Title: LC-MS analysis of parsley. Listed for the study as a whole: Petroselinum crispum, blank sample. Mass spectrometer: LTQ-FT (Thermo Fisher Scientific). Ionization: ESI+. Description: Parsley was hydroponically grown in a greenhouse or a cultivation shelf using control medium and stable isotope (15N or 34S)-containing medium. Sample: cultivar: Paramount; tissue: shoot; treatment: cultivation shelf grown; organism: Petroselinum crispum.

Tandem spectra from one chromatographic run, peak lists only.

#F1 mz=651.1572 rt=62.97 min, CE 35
271.146 (1000)
519.172 (646)
565.223 (55)
433.201 (54)
475.254 (37)

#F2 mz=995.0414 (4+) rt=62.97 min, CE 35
1080.243 (1000)
1129.586 (539)
908.981 (462)
913.316 (393)
1214.723 (324)
859.626 (260)
1238.420 (213)
1369.403 (170)
977.141 (153)
1186.391 (151)
1215.766 (150)
919.367 (117)
976.278 (109)
1243.527 (107)
918.241 (102)
753.273 (98)
1239.021 (90)
809.797 (88)
1220.739 (82)
645.059 (55)
913.979 (52)
951.619 (50)

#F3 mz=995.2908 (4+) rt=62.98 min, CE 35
1080.320 (1000)
909.166 (630)
1129.866 (613)
1214.979 (583)
859.345 (213)
913.377 (194)
1369.488 (174)
1238.411 (140)
1186.167 (132)
860.039 (126)
774.970 (112)
774.333 (105)
803.114 (71)
1081.218 (70)
1139.492 (58)
765.609 (56)
1186.915 (56)
1220.566 (56)
974.083 (55)
1216.242 (52)
668.406 (51)
724.948 (50)

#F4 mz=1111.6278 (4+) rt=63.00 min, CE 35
1518.605 (1000)
704.954 (260)
1012.921 (146)
648.336 (104)
1364.177 (84)
1408.885 (84)
1575.087 (58)
696.141 (48)
859.581 (35)
1050.298 (31)
737.003 (29)
639.485 (27)
1486.635 (25)
691.012 (24)

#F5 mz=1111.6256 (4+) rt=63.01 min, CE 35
1518.762 (1000)
705.024 (305)
1012.971 (164)
648.525 (117)
1364.123 (108)
1408.750 (65)
1575.382 (55)
696.221 (52)
591.975 (43)
859.458 (41)
1050.660 (36)
1413.581 (29)
639.628 (26)
1486.374 (25)
736.934 (23)
1409.804 (21)
1295.901 (21)

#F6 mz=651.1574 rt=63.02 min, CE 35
271.076 (1000)
519.210 (636)
565.008 (68)
433.231 (58)
475.266 (27)
501.187 (23)

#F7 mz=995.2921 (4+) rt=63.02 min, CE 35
1080.764 (1000)
1129.775 (769)
908.903 (646)
1080.106 (588)
1215.377 (579)
913.549 (403)
1130.384 (383)
1369.676 (378)
859.678 (366)
909.549 (309)
1238.658 (274)
1186.168 (231)
774.545 (215)
1214.687 (178)
802.939 (121)
1006.820 (89)
619.915 (88)
803.568 (84)
791.762 (82)
1370.368 (71)
643.406 (66)
900.046 (61)

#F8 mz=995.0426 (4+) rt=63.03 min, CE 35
1080.257 (1000)
909.029 (396)
1214.892 (373)
859.330 (285)
913.424 (231)
1129.699 (211)
1369.317 (176)
885.241 (138)
774.365 (132)
809.836 (127)
976.112 (115)
1186.474 (86)
1248.728 (85)
717.593 (80)
935.599 (74)
724.881 (73)
1215.984 (73)
974.479 (66)
976.770 (62)
776.509 (57)
843.175 (55)
1202.433 (54)

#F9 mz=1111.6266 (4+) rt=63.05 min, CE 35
1518.589 (1000)
705.031 (287)
648.431 (140)
1012.784 (134)
1364.048 (78)
592.026 (39)
1408.994 (39)
859.497 (37)
1575.178 (35)
695.974 (29)
583.038 (21)

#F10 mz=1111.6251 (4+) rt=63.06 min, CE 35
1518.942 (1000)
1518.297 (462)
705.037 (444)
1012.842 (241)
1364.120 (188)
648.318 (140)
1408.824 (125)
1575.315 (84)
591.830 (55)
695.959 (55)
859.557 (52)
1050.577 (45)
1409.846 (41)
649.047 (35)
639.785 (33)
810.147 (32)
1486.755 (29)
1520.143 (28)
1413.905 (27)
737.090 (23)
1295.744 (21)

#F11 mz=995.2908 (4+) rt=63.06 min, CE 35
1129.960 (1000)
909.255 (916)
1080.144 (909)
913.566 (771)
1214.994 (725)
1080.858 (537)
859.470 (320)
1186.511 (271)
1369.289 (258)
1238.482 (216)
1139.590 (180)
774.489 (116)
1370.221 (100)
1239.563 (99)
1220.576 (99)
802.767 (94)
982.948 (80)
1221.497 (75)
1026.232 (74)
579.584 (71)
973.885 (68)
844.426 (68)

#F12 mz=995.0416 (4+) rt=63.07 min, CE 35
1080.136 (1000)
1129.503 (800)
1214.813 (753)
908.843 (661)
1369.349 (553)
774.387 (470)
913.199 (292)
1080.749 (227)
1006.841 (198)
1185.953 (197)
802.792 (194)
859.199 (159)
915.796 (152)
743.298 (136)
841.401 (126)
839.450 (122)
1244.512 (121)
890.904 (117)
1712.676 (110)
1484.920 (108)
814.544 (106)
885.621 (102)
